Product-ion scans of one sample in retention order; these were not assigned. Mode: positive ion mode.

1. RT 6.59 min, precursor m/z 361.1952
361.1951 999
325.8293 76
131.8652 75
249.2366 74
197.0627 63
70.9376 62
196.9252 60
110.8590 57
131.9414 54
131.8999 53

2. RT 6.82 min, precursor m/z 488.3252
391.3416 999
89.0601 278
195.1228 207
133.0859 169
71.0864 59
131.8655 49
57.0707 48
131.9395 47
196.9957 46
408.3684 46

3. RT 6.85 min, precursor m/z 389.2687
149.0235 999
167.0346 378
71.0864 122
196.9310 94
325.7166 83
131.8672 82
69.0706 78
187.1211 70
197.0620 70
325.6781 69

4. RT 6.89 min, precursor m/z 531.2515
531.2501 999
435.3665 125
131.9676 102
325.8723 95
326.0466 93
514.5419 90
443.4235 84
70.9394 80
249.2958 80
483.6573 67

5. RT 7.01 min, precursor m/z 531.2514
531.2513 999
443.4875 75
119.0861 68
197.0348 64
443.2662 60
443.0443 56
443.7043 55
249.1095 55
196.9697 54
249.2948 53

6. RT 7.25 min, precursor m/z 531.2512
531.2508 999
443.0807 106
325.8127 105
70.9330 103
197.0537 102
196.9179 98
131.9311 93
249.2279 87
70.9477 87
443.3103 85

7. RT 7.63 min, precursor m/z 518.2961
518.2968 999
303.2295 131
304.2334 125
443.0435 103
70.9151 73
70.9306 72
196.9756 69
131.8530 68
442.8065 67
489.8025 63

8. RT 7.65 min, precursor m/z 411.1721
411.1724 999
201.0550 705
197.0646 99
70.9455 86
249.2569 83
110.8719 80
70.9057 79
325.6897 78
325.8407 78
248.9151 76

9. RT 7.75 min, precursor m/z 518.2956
518.2963 999
303.2292 144
443.4280 141
304.2321 140
325.7508 115
326.0500 112
249.2976 104
110.8585 99
325.9196 99
197.1127 97

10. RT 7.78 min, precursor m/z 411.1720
411.1726 999
201.0549 290
197.1079 95
131.8940 89
325.7587 86
70.9131 79
197.1744 76
393.2426 76
197.0418 73
131.9045 72

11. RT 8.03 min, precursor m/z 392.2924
392.2924 999
149.0233 88
197.0310 83
249.3058 75
131.8821 71
187.0759 71
131.9223 69
374.2163 69
70.8840 67
196.8977 66

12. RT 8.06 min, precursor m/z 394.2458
195.1232 999
394.2495 908
131.8419 590
70.9083 563
376.2316 532
131.8862 516
249.3138 488
186.1013 482
249.2275 458
249.1421 415

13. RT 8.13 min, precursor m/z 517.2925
517.2933 999
303.2290 118
443.2773 77
489.8064 74
249.3061 66
70.9306 60
197.1071 59
325.9299 58
70.9148 58
196.9788 56

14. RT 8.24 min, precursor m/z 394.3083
394.3088 999
195.1224 236
89.0603 137
131.9029 77
325.6795 69
377.3261 66
70.9237 63
325.9691 60
325.8249 53
325.3914 51

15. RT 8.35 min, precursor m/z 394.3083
394.3090 999
377.3273 231
195.1231 193
89.0603 160
133.0860 89
70.9464 62
249.2931 62
131.9435 59
57.0708 55
131.9299 54

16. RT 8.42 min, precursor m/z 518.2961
518.2975 999
304.2333 120
131.8568 105
443.5052 98
249.1252 97
325.6686 92
443.7340 92
197.0461 90
249.2222 86
131.9312 85

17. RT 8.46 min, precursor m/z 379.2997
379.2982 999
107.0861 604
81.0706 427
69.0706 399
249.2123 376
325.6554 359
137.1328 334
249.3081 319
121.1014 313
131.8884 305

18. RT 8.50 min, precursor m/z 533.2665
533.2672 999
325.8106 109
443.0664 106
325.6843 85
197.0107 81
442.8683 81
443.3161 79
131.8342 73
70.9407 69
70.9281 68

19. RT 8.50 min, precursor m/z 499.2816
499.2819 999
443.4306 111
196.9438 110
442.9874 110
70.9128 93
131.8311 92
249.2757 86
325.3618 81
196.9683 76
131.8491 75

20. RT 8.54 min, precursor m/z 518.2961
518.2971 999
325.6592 118
131.8912 115
489.8076 114
197.0452 104
443.3171 97
443.0576 95
443.5205 91
70.9184 90
196.9865 82

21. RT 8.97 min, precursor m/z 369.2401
324.3262 999
351.3455 844
69.0706 602
197.0259 546
97.1020 540
249.1965 502
249.0968 473
196.9547 473
131.9115 470
57.0707 465

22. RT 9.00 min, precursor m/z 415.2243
415.2242 999
338.3407 142
70.9245 101
110.8594 94
131.8694 91
131.9402 90
325.6782 85
325.8317 85
325.2403 82
325.3982 80

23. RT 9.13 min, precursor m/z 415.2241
415.2248 999
338.3418 113
131.9421 80
110.8603 80
313.2055 77
325.9655 77
325.6733 73
70.9102 72
249.2457 72
70.9233 71

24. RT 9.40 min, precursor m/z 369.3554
369.3558 999
184.2124 62
71.0864 62
97.1018 62
351.3442 61
184.1960 60
57.0707 59
111.1174 56
197.0548 56
196.9237 53

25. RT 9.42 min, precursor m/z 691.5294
691.5300 999
443.5415 145
638.4301 121
325.8145 116
443.1175 109
443.3001 106
197.1252 99
638.8487 98
443.7888 95
249.2385 88

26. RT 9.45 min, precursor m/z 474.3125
362.1888 999
418.2518 558
474.3170 482
306.1254 235
443.2108 103
131.8745 78
249.0763 76
131.8649 72
70.9135 71
196.9503 68

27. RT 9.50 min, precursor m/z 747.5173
417.2398 999
353.2665 658
131.8617 83
131.9739 78
197.0655 74
325.3961 72
442.8707 72
443.9938 69
325.8289 68
638.8536 67

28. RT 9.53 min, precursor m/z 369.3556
369.3539 999
184.9669 102
184.9489 90
184.9806 72
71.0863 71
249.1806 68
351.3421 64
57.0707 63
249.2798 60
325.7510 54

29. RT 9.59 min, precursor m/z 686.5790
413.3070 999
354.2699 717
355.2723 638
651.5388 460
353.2653 331
356.2757 292
157.0668 225
313.2739 187
551.5009 128
101.0410 125

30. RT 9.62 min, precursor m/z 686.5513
413.3072 999
354.2697 721
355.2727 579
651.5385 444
353.2664 359
356.2759 340
313.2741 248
157.0670 215
551.5008 134
101.0410 107

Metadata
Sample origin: Halapricum desulfurican
Instrument: Q Exactive
This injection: material: archaeal cells, intact polar lipids; strain: HSR12-1
Study: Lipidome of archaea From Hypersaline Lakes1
